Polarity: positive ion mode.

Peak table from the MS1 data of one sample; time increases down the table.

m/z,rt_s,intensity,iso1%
117.958,440,9.4e0,-
110.019,440,3.0e1,-
169.981,440,2.3e1,-
159.971,440,1.6e1,-
1466.730,441,7.1e0,-
112.966,442,2.2e1,-
1471.344,442,1.1e1,-
1280.943,443,4.2e0,-
1486.479,443,4.1e0,-
258.893,443,1.8e1,-
169.985,443,1.8e1,-
128.956,445,8.1e1,-
100.510,445,2.5e1,-
113.967,445,8.0e1,-
231.068,447,8.1e0,-
111.983,447,3.3e1,-
111.521,447,1.5e1,-
112.956,447,1.3e1,-
130.972,448,8.6e1,-
285.067,448,1.8e1,-
141.964,449,6.3e1,-
115.967,449,2.2e1,-
139.987,449,1.8e1,-
112.018,450,4.5e1,-
314.258,450,5.1e0,-
166.136,451,6.1e0,-
143.971,452,1.3e1,-
367.156,452,3.4e1,-
151.113,452,2.4e1,-
135.123,452,2.3e1,-
362.304,453,5.0e1,-
123.123,453,2.1e1,-
121.104,453,1.8e1,-
166.124,453,1.0e1,-
165.131,453,1.0e2,-
386.160,453,2.0e1,-
147.121,454,9.5e1,-
712.440,454,1.4e1,-
348.289,456,5.0e1,-
154.992,456,2.2e1,-
1286.372,456,1.1e1,-
143.965,457,1.1e1,-
387.173,457,1.2e2,-
100.512,457,1.8e1,-
117.073,457,1.8e1,-
601.338,458,8.9e1,-
366.158,458,8.7e1,-
177.134,458,7.6e1,-
426.186,458,3.7e1,-
135.120,458,8.0e1,-
121.102,458,3.7e1,-
107.090,458,2.4e1,-
119.085,459,3.8e1,-
112.014,459,2.7e1,-
107.085,459,2.1e1,-
109.097,459,1.6e1,-
139.988,460,1.6e1,-
128.956,460,5.3e1,-
182.990,460,1.3e1,-
159.978,461,1.5e1,-
141.964,461,3.8e1,-
111.986,462,2.9e1,-
162.140,463,1.1e2,-
239.071,463,3.3e1,-
313.280,463,1.5e1,-
280.091,463,3.4e1,-
309.114,463,3.0e1,-
123.080,463,2.6e1,-
119.089,464,8.5e1,-
487.243,464,7.3e1,-
749.315,464,6.8e1,-
105.073,464,4.5e1,-
536.161,464,3.3e1,-
236.072,464,1.5e1,-
115.074,464,2.0e1,-
1461.396,465,5.4e1,-
140.001,466,1.7e1,-
112.961,467,1.2e1,-
114.977,468,9.4e0,-
128.955,469,7.8e1,-
139.028,469,1.0e1,-
1462.180,470,3.3e1,-
169.982,470,2.3e1,-
111.522,470,1.5e1,-
145.930,470,1.4e1,-
241.894,470,2.4e1,-
114.068,470,5.1e0,-
139.997,471,2.3e1,-
114.961,471,1.2e1,-
199.998,471,1.2e1,-
100.509,472,1.9e1,-
293.217,472,1.9e1,-
275.198,472,1.4e1,-
184.989,472,2.0e1,-
111.981,473,3.0e1,-
550.312,474,9.8e1,-
485.301,474,2.2e1,-
531.303,474,6.2e1,-
112.017,474,5.4e1,-
513.256,474,1.8e1,-
110.019,475,3.1e1,-
115.968,475,2.9e1,-
171.996,475,1.9e1,-
130.971,475,7.1e1,-
636.302,475,1.1e1,-
186.965,476,6.3e1,-
602.365,477,1.1e2,-
258.217,477,2.1e1,-
102.086,477,8.1e0,-
602.355,478,1.1e2,-
505.288,478,6.7e1,-
680.281,478,6.3e1,-
643.237,478,1.7e1,-
187.970,478,1.0e1,-
257.234,478,1.1e2,-
283.252,478,9.4e1,-
141.968,478,6.1e1,-
117.969,478,1.2e1,-
469.267,478,9.7e0,-
633.210,479,1.5e1,-
302.130,479,9.1e0,-
513.289,480,7.1e1,-
1708.198,480,1.2e1,-
111.518,480,1.0e1,-
1282.824,480,6.1e0,-
529.279,481,3.4e1,-
583.310,481,3.0e1,-
637.241,481,2.6e1,-
112.959,482,2.0e1,-
172.982,482,1.1e1,-
130.972,482,6.9e1,-
111.985,482,3.3e1,-
112.017,483,5.6e1,-
112.520,483,1.0e1,-
275.883,484,7.1e0,-
114.980,485,9.2e0,-
102.088,485,7.1e0,-
156.983,486,1.9e1,-
102.023,486,7.0e0,-
113.969,486,8.3e1,-
301.251,486,2.8e1,-
1286.150,486,1.2e1,-
143.976,487,1.4e1,-
569.166,488,9.1e0,-
115.970,488,2.7e1,-
114.973,488,1.5e1,-
113.967,489,7.4e1,-
1281.224,489,5.1e0,-
131.969,489,5.1e0,-
163.162,491,9.3e0,-
313.275,491,1.8e1,-
199.178,491,9.6e0,-
569.154,492,1.0e1,-
112.520,492,9.5e0,-
142.966,493,1.3e1,-
113.019,493,7.1e0,-
111.518,495,2.4e1,-
130.970,496,8.7e1,-
1471.086,496,5.1e0,-
199.990,497,7.1e0,-
113.966,498,8.5e1,-
111.527,498,2.0e1,-
102.089,498,9.1e0,-
100.006,498,7.1e0,-
145.940,498,1.2e1,-
228.199,499,4.6e1,-
149.953,499,1.2e1,-
1288.273,500,5.1e0,-
143.963,501,2.0e1,-
141.001,501,1.4e1,-
107.090,501,5.1e0,-
110.017,501,3.5e1,-
114.073,501,1.0e1,-
184.998,502,2.0e1,-
200.000,502,6.1e0,-
112.016,502,5.4e1,-
165.991,502,1.1e1,-
171.137,502,4.3e0,-
184.992,503,3.3e1,-
111.520,503,1.6e1,-
113.014,503,1.3e1,-
137.980,504,8.1e0,-
141.967,504,7.2e1,-
111.526,504,1.6e1,-
110.515,504,5.9e0,-
155.994,504,4.8e0,-
172.002,505,1.9e1,-
114.972,505,1.4e1,-
111.985,506,3.1e1,-
366.141,506,1.1e1,-
127.974,506,6.1e0,-
100.970,506,4.1e0,-
242.884,506,8.1e0,-
243.894,507,9.3e0,-
182.984,508,2.2e1,-
259.889,508,6.1e0,-
112.017,508,6.4e1,-
249.061,508,7.1e0,-
174.966,508,5.1e0,-
129.950,509,4.1e0,-
141.966,509,6.9e1,-
113.012,509,1.2e1,-
101.514,510,5.1e0,-
112.975,510,1.1e1,-
131.964,511,9.1e0,-
126.959,511,8.1e0,-
111.520,511,2.2e1,-
165.991,512,1.1e1,-
128.957,513,8.6e1,-
291.212,513,7.1e0,-
1468.838,513,9.1e0,-
158.021,513,3.1e0,-
186.963,514,6.5e1,-
117.960,514,1.6e1,-
130.971,514,8.4e1,-
143.962,514,2.2e1,-
114.071,514,1.0e1,-
137.986,515,7.1e0,-
102.088,516,6.1e0,-
100.510,516,2.9e1,-
156.967,516,1.3e1,-
114.075,517,7.1e0,-
1505.012,517,5.1e0,-
128.955,518,6.5e1,-
176.973,518,1.1e1,-
1468.683,518,7.1e0,-
139.989,519,3.4e1,-
165.985,519,9.1e0,-
143.956,520,1.2e1,-
100.010,520,6.0e0,-
1136.754,521,5.1e0,-
176.992,522,4.1e0,-
101.081,523,4.1e0,-
142.989,523,1.1e1,-
115.964,524,2.3e1,-
102.033,524,9.1e0,-
112.018,524,7.4e1,-
113.016,524,9.8e0,-
101.507,525,5.1e0,-
146.975,525,5.1e0,-
117.968,526,1.5e1,-
201.016,526,6.5e0,-
176.979,526,5.1e0,-
110.020,527,3.7e1,-
100.507,527,2.4e1,-
126.953,527,9.3e0,-
1705.106,527,2.0e1,-
117.973,529,7.8e0,-
100.509,530,2.8e1,-
111.522,530,2.2e1,-
140.999,530,1.2e1,-
149.969,530,7.7e0,-
186.963,531,7.4e1,-
111.987,531,2.4e1,-
156.980,531,1.9e1,-
146.984,531,5.1e0,-
145.938,531,2.6e1,-
130.972,532,7.7e1,-
115.965,532,2.5e1,-
139.006,532,6.6e0,-
127.971,532,5.8e0,-
113.968,533,8.0e1,-
101.511,533,4.1e0,-
139.993,534,3.5e1,-
101.073,534,5.2e0,-
127.966,534,4.1e0,-
159.968,535,1.5e1,-
164.000,535,3.4e0,-
117.945,535,1.2e1,-
113.018,536,8.9e0,-
1468.858,536,7.1e0,-
1461.817,536,3.5e1,-
114.973,536,1.4e1,-
176.971,536,5.2e0,-
145.930,537,1.7e1,-
1285.791,537,8.1e0,-
117.961,538,1.8e1,-
337.319,538,9.0e0,-
112.530,538,7.1e0,-
138.006,538,4.1e0,-
141.967,538,8.1e1,-
113.965,538,8.0e1,-
124.967,538,6.1e0,-
110.022,539,3.5e1,-
186.969,539,5.6e1,-
187.957,540,5.1e0,-
126.975,540,9.7e0,-
112.017,541,6.4e1,-
291.194,541,8.1e0,-
149.944,541,7.1e0,-
113.968,542,8.4e1,-
139.991,542,3.1e1,-
100.020,542,5.1e0,-
130.969,542,7.1e1,-
141.962,542,5.8e1,-
410.164,543,6.9e1,-
313.283,543,2.6e1,-
115.969,543,2.4e1,-
113.022,543,1.3e1,-
149.022,543,7.1e0,-
111.522,544,2.2e1,-
114.970,544,1.2e1,-
140.957,544,1.0e1,-
110.017,545,2.6e1,-
539.208,545,1.1e1,-
102.510,545,4.1e0,-
1462.063,545,1.8e1,-
119.055,545,1.6e1,-
102.089,545,6.1e0,-
488.263,546,1.7e1,-
106.081,546,1.4e1,-
222.062,546,1.0e1,-
267.132,546,1.0e2,-
126.967,546,1.1e1,-
100.005,546,5.1e0,-
486.105,547,5.7e1,-
433.243,547,5.3e1,-
369.177,547,4.2e1,-
139.995,547,2.4e1,-
172.005,547,2.2e1,-
466.231,547,1.0e2,-
186.968,547,6.8e1,-
791.391,548,5.1e1,-
235.040,548,9.3e0,-
101.079,548,9.0e0,-
795.346,548,1.2e2,-
121.070,548,9.7e1,-
425.139,548,6.2e1,-
337.280,549,2.4e1,-
485.292,550,2.0e1,-
153.985,550,1.0e1,-
113.010,550,9.3e0,-
114.970,553,1.2e1,-
241.896,554,2.7e1,-
154.993,554,2.5e1,-
125.961,554,4.7e0,-
100.016,554,1.0e1,-
187.964,555,6.2e0,-
141.964,555,6.8e1,-
110.024,556,3.0e1,-
117.963,556,1.4e1,-
186.966,556,7.5e1,-
112.020,557,7.1e1,-
111.983,557,1.9e1,-
126.951,557,4.1e0,-
141.968,557,6.9e1,-
114.980,558,1.1e1,-
130.972,558,6.5e1,-
1463.928,558,1.8e1,-
113.010,558,1.1e1,-
314.272,559,5.1e0,-
138.987,559,9.1e0,-
100.509,560,3.1e1,-
155.001,560,2.8e1,-
143.968,560,2.3e1,-
128.956,561,7.8e1,-
141.014,561,9.5e0,-
115.969,561,3.1e1,-
139.018,562,8.1e0,-
111.525,562,2.0e1,-
149.951,562,1.3e1,-
142.987,563,9.6e0,-
1705.621,563,4.9e0,-
109.521,563,3.1e0,-
112.518,564,1.5e1,-
110.524,564,6.1e0,-
101.073,565,1.0e1,-
139.996,565,2.9e1,-
130.971,566,6.3e1,-
158.014,566,7.1e0,-
186.967,567,5.5e1,-
110.020,567,4.2e1,-
143.966,567,3.1e1,-
169.980,567,1.8e1,-
129.962,567,5.1e0,-
111.979,568,2.4e1,-
468.295,568,1.8e1,-
117.952,568,1.4e1,-
130.974,569,5.3e1,-
154.995,569,2.7e1,-
450.266,569,1.1e1,-
149.038,569,7.1e0,-
141.963,570,6.8e1,-
125.968,570,1.0e1,-
172.986,570,8.1e0,-
110.018,571,3.7e1,-
243.883,571,7.6e0,-
393.224,571,6.1e0,-
147.964,571,6.1e0,-
117.930,571,4.1e0,-
184.992,572,2.0e1,-
156.982,572,1.6e1,-
100.510,572,3.0e1,-
114.978,572,1.4e1,-
114.971,573,1.2e1,-
485.315,575,2.6e1,-
130.972,575,6.3e1,-
139.990,575,3.2e1,-
337.296,575,8.1e0,-
141.966,576,7.4e1,-
